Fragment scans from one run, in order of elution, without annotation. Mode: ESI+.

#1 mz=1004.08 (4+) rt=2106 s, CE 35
644.43 / 26.5
677.54 / 23.6
680.40 / 15.9
761.34 / 16.8
832.48 / 16.2
930.03 / 14.6
979.83 / 100.0
985.58 / 85.8
1028.69 / 30.2
1055.10 / 83.0
1118.15 / 54.1
1971.19 / 10.1

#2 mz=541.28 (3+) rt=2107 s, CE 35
405.00 / 2.0
456.28 / 3.4
482.12 / 3.4
491.47 / 21.1
497.83 / 5.3
509.63 / 13.7
524.91 / 2.6
525.63 / 5.4
582.83 / 4.4
626.37 / 3.0
679.82 / 6.2
680.43 / 6.1
736.38 / 100.0
737.02 / 49.6

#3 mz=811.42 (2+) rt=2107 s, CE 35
308.30 / 3.3
456.24 / 3.2
555.31 / 2.6
665.77 / 3.5
666.58 / 19.2
680.17 / 68.6
680.88 / 23.7
722.75 / 12.4
723.43 / 5.4
728.01 / 9.2
729.07 / 3.2
736.42 / 44.2
737.03 / 100.0
737.83 / 4.8
780.48 / 2.5
788.41 / 30.4
793.64 / 11.3
794.34 / 2.6
801.86 / 3.1
995.46 / 3.9
1065.51 / 6.6
1066.58 / 10.5
1164.56 / 14.4
1165.56 / 23.7
1166.54 / 6.6
1221.61 / 5.2
1222.57 / 9.9
1223.57 / 2.6

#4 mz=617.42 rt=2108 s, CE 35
197.33 / 2.8
207.22 / 2.4
209.31 / 3.8
221.12 / 11.7
223.22 / 3.4
225.10 / 4.7
233.25 / 3.9
299.16 / 3.4
364.07 / 4.7
377.22 / 3.0
391.30 / 2.6
431.24 / 3.0
459.24 / 2.0
511.43 / 2.3
525.30 / 100.0
563.32 / 2.7
581.38 / 6.9
599.39 / 28.0

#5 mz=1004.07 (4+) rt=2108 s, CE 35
680.24 / 10.6
821.47 / 33.8
887.21 / 18.5
941.53 / 7.9
951.79 / 100.0
1136.00 / 45.2

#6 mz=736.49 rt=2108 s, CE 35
595.35 / 100.0

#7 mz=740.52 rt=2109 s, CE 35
599.37 / 100.0

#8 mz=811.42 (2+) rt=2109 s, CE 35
308.20 / 3.0
666.38 / 18.3
680.18 / 57.4
680.87 / 16.9
722.44 / 5.4
723.18 / 16.0
728.10 / 6.8
736.75 / 100.0
737.45 / 34.5
788.47 / 24.1
793.69 / 12.1
794.39 / 2.2
801.76 / 2.5
994.52 / 3.8
995.44 / 5.0
1065.40 / 4.9
1066.41 / 8.2
1067.46 / 2.3
1164.52 / 10.2
1165.53 / 19.4
1166.49 / 7.1
1221.54 / 4.8
1222.49 / 7.8
1223.50 / 3.3

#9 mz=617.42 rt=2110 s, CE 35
197.14 / 2.6
203.19 / 2.2
207.17 / 2.7
209.24 / 2.2
221.27 / 12.0
225.23 / 4.3
233.18 / 3.8
299.33 / 2.2
364.14 / 2.9
391.36 / 3.2
415.20 / 2.2
459.28 / 3.1
507.27 / 2.5
511.32 / 3.9
525.36 / 100.0
563.18 / 2.2
581.42 / 4.5
599.30 / 26.8

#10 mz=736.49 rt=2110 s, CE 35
595.36 / 100.0

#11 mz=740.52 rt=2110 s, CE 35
599.43 / 100.0

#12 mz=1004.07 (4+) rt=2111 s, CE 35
633.60 / 27.6
680.20 / 40.3
693.99 / 19.5
842.08 / 61.8
871.99 / 83.3
980.40 / 100.0
987.34 / 92.6
1032.97 / 77.9
1133.27 / 80.8
1225.11 / 28.5

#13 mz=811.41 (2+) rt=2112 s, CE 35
308.25 / 3.4
438.96 / 2.0
666.35 / 17.4
680.24 / 54.6
680.97 / 15.0
691.25 / 2.4
722.96 / 17.9
728.29 / 2.0
736.76 / 100.0
737.45 / 32.8
780.20 / 2.1
788.26 / 15.7
789.06 / 4.8
793.17 / 3.7
794.03 / 9.4
802.08 / 3.1
995.35 / 5.8
1065.46 / 6.2
1066.51 / 8.1
1067.50 / 3.2
1164.51 / 8.5
1165.48 / 21.6
1166.55 / 6.3
1221.50 / 3.5
1222.51 / 8.4
1223.50 / 3.1

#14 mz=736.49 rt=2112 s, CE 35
595.34 / 100.0

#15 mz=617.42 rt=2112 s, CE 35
197.28 / 2.0
203.30 / 2.1
209.19 / 2.2
221.22 / 9.9
223.24 / 2.0
225.09 / 2.8
233.22 / 3.4
247.13 / 2.0
249.30 / 2.3
273.28 / 2.3
287.28 / 2.2
299.20 / 2.4
364.28 / 3.1
375.33 / 2.2
391.21 / 3.8
413.29 / 2.2
507.25 / 3.2
511.27 / 2.9
525.35 / 100.0
563.48 / 3.0
581.39 / 4.6
599.41 / 24.7

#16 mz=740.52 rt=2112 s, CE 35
599.38 / 100.0

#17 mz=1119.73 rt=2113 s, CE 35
535.26 / 36.7
809.41 / 96.9
827.94 / 69.0
1056.27 / 85.4
1102.76 / 100.0

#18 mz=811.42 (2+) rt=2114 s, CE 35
308.24 / 2.8
666.43 / 10.5
679.71 / 5.5
680.44 / 43.5
722.71 / 13.8
723.66 / 2.7
728.14 / 5.4
736.95 / 100.0
788.28 / 10.4
789.09 / 6.0
793.77 / 8.6
802.20 / 2.5
995.44 / 4.5
1065.41 / 3.3
1066.37 / 5.4
1164.56 / 7.2
1165.52 / 13.7
1166.61 / 3.3
1221.56 / 2.1
1222.46 / 5.4
1223.51 / 2.3

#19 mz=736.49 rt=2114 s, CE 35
595.33 / 100.0

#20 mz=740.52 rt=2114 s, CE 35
599.36 / 100.0

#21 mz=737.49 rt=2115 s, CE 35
595.70 / 19.4
596.49 / 100.0

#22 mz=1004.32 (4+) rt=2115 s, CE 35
605.25 / 23.6
680.02 / 44.2
881.76 / 10.9
1211.15 / 17.1
1242.75 / 100.0

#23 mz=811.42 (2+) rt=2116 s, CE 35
456.18 / 3.1
666.12 / 11.3
666.84 / 3.7
671.49 / 2.5
679.74 / 13.9
680.45 / 51.6
681.55 / 2.6
722.78 / 10.4
723.44 / 4.5
727.81 / 3.6
728.57 / 4.4
736.72 / 100.0
737.46 / 26.0
788.28 / 15.6
789.01 / 7.0
793.20 / 5.7
793.92 / 10.7
801.99 / 2.5
995.43 / 3.6
1065.42 / 5.8
1066.41 / 7.8
1067.51 / 2.4
1164.55 / 10.6
1165.53 / 17.2
1166.52 / 5.0
1221.54 / 4.1
1222.48 / 6.3
1223.46 / 3.4

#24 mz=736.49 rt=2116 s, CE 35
595.33 / 100.0

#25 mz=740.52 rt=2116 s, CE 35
599.40 / 100.0

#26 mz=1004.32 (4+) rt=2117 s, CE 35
830.91 / 100.0
854.51 / 26.8
960.56 / 90.8
989.70 / 24.8

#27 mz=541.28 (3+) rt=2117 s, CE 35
491.46 / 14.1
497.71 / 5.7
509.62 / 8.5
525.48 / 2.9
582.90 / 3.0
626.33 / 2.1
679.99 / 5.6
736.52 / 100.0
737.41 / 3.7

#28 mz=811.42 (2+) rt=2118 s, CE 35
308.24 / 2.4
666.23 / 11.4
666.96 / 2.1
680.21 / 46.7
680.96 / 12.5
722.90 / 15.3
728.02 / 4.8
728.89 / 2.2
736.90 / 100.0
737.90 / 3.8
788.53 / 18.9
793.57 / 7.8
794.44 / 3.0
995.34 / 2.2
1065.49 / 4.3
1066.49 / 7.7
1067.54 / 2.4
1164.49 / 6.8
1165.53 / 14.8
1166.54 / 5.0
1221.51 / 2.9
1222.49 / 6.7
1223.47 / 3.1

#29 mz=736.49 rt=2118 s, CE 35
595.39 / 100.0

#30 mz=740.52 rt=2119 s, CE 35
599.50 / 100.0

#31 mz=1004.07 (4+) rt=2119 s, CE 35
726.64 / 10.5
841.81 / 25.3
954.49 / 100.0
973.90 / 31.8
986.65 / 51.2

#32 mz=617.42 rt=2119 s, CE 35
197.25 / 4.9
209.23 / 2.9
221.22 / 9.9
233.04 / 4.0
263.24 / 2.2
299.26 / 2.5
364.29 / 3.4
373.41 / 3.6
377.31 / 2.9
391.15 / 3.2
511.42 / 2.6
525.30 / 100.0
563.36 / 3.6
581.38 / 7.2
599.45 / 26.3

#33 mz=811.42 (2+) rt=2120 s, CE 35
308.22 / 2.2
421.15 / 2.3
439.32 / 2.1
665.79 / 4.5
666.53 / 12.3
672.01 / 2.3
680.18 / 49.1
680.94 / 17.6
722.64 / 12.0
723.46 / 3.4
727.92 / 7.1
736.72 / 100.0
737.44 / 25.0
788.23 / 16.8
788.93 / 5.3
793.57 / 12.4
794.48 / 2.1
801.85 / 2.8
994.40 / 3.1
995.41 / 3.9
1065.35 / 4.5
1066.37 / 4.1
1164.49 / 9.9
1165.51 / 17.8
1166.49 / 5.9
1221.53 / 4.0
1222.54 / 7.2
1223.64 / 3.3

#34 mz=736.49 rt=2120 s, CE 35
595.33 / 100.0

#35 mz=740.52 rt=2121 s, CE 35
598.94 / 8.1
599.56 / 100.0

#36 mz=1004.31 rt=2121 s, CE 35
636.54 / 42.9
735.23 / 43.3
751.06 / 31.9
826.41 / 89.1
958.70 / 100.0

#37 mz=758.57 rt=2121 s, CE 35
265.10 / 2.7
281.29 / 2.5
330.94 / 3.8
355.11 / 2.7
428.64 / 3.8
430.37 / 6.8
476.06 / 33.6
494.36 / 11.1
504.39 / 56.7
508.14 / 15.6
514.45 / 14.0
522.49 / 19.5
553.21 / 28.9
554.26 / 33.0
573.65 / 19.3
578.58 / 29.3
596.43 / 25.6
617.35 / 10.9
653.43 / 10.5
677.55 / 38.5
681.39 / 9.1
686.27 / 14.0
697.70 / 9.2
712.03 / 13.2
715.30 / 100.0
726.07 / 11.0
728.06 / 19.7
740.89 / 53.9

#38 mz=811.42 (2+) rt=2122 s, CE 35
308.18 / 3.6
439.55 / 2.4
666.34 / 17.6
667.21 / 2.3
671.59 / 2.5
680.21 / 59.5
680.98 / 13.9
722.79 / 13.6
723.46 / 6.9
728.09 / 8.6
736.69 / 100.0
737.45 / 50.7
788.34 / 14.9
788.97 / 8.5
793.61 / 6.5
794.33 / 2.6
801.86 / 2.9
994.39 / 3.9
995.47 / 3.5
1065.49 / 3.8
1066.42 / 7.4
1067.42 / 3.7
1164.41 / 8.0
1165.48 / 23.7
1166.50 / 6.9
1221.65 / 3.1
1222.55 / 11.7
1223.59 / 2.4

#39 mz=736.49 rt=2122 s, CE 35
595.36 / 100.0

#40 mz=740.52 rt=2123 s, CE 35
599.41 / 100.0

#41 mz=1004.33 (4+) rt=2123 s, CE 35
426.45 / 29.6
842.60 / 61.2
975.42 / 21.0
986.49 / 100.0
1159.35 / 68.6
1242.01 / 61.1
1242.64 / 19.9
1785.20 / 69.7

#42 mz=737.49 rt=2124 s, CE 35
595.50 / 9.8
596.48 / 100.0

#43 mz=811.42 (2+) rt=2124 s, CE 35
308.27 / 3.6
666.17 / 15.0
666.93 / 4.3
680.20 / 46.9
680.91 / 16.1
722.76 / 17.2
723.45 / 4.5
727.81 / 3.4
728.43 / 2.8
736.77 / 100.0
737.44 / 30.0
788.49 / 19.7
789.48 / 2.5
793.55 / 11.6
794.30 / 3.8
801.79 / 2.5
994.67 / 2.3
995.49 / 3.0
1065.35 / 4.1
1066.48 / 7.1
1067.48 / 2.8
1164.65 / 10.7
1165.55 / 16.8
1166.58 / 5.8
1221.78 / 3.3
1222.59 / 8.5
1223.65 / 3.8
1359.72 / 2.5

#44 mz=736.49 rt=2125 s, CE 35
595.34 / 100.0

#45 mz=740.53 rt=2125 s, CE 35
599.37 / 100.0

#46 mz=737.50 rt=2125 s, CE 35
595.64 / 15.1
596.41 / 100.0

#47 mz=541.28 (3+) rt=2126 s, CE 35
456.18 / 2.4
491.33 / 11.0
497.67 / 3.9
509.63 / 9.1
525.59 / 4.7
582.76 / 2.5
626.29 / 3.4
680.09 / 5.1
736.47 / 100.0
737.38 / 2.3

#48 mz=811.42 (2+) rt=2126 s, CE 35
308.20 / 2.1
666.20 / 11.0
666.83 / 2.7
680.24 / 42.2
680.95 / 10.6
722.78 / 10.2
723.40 / 2.9
728.00 / 4.6
736.91 / 100.0
737.88 / 3.6
788.47 / 17.1
793.47 / 9.3
794.58 / 2.1
995.50 / 3.3
1065.47 / 3.2
1066.46 / 6.8
1067.57 / 2.3
1164.60 / 7.8
1165.59 / 16.8
1166.56 / 2.8
1221.59 / 2.5
1222.56 / 8.6
1223.59 / 2.2

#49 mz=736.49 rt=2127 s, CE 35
595.36 / 100.0

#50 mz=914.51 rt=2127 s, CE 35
426.07 / 34.7
476.50 / 17.6
595.15 / 14.6
633.77 / 100.0
751.34 / 53.5
782.30 / 22.1

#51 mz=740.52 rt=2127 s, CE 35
599.35 / 100.0

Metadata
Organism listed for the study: Spinacia oleracea
Instrument: LTQ-FT (Thermo Fisher Scientific)
Sample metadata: cultivar: Kanaji; tissue: leaf; organism: Spinacia oleracea
Project: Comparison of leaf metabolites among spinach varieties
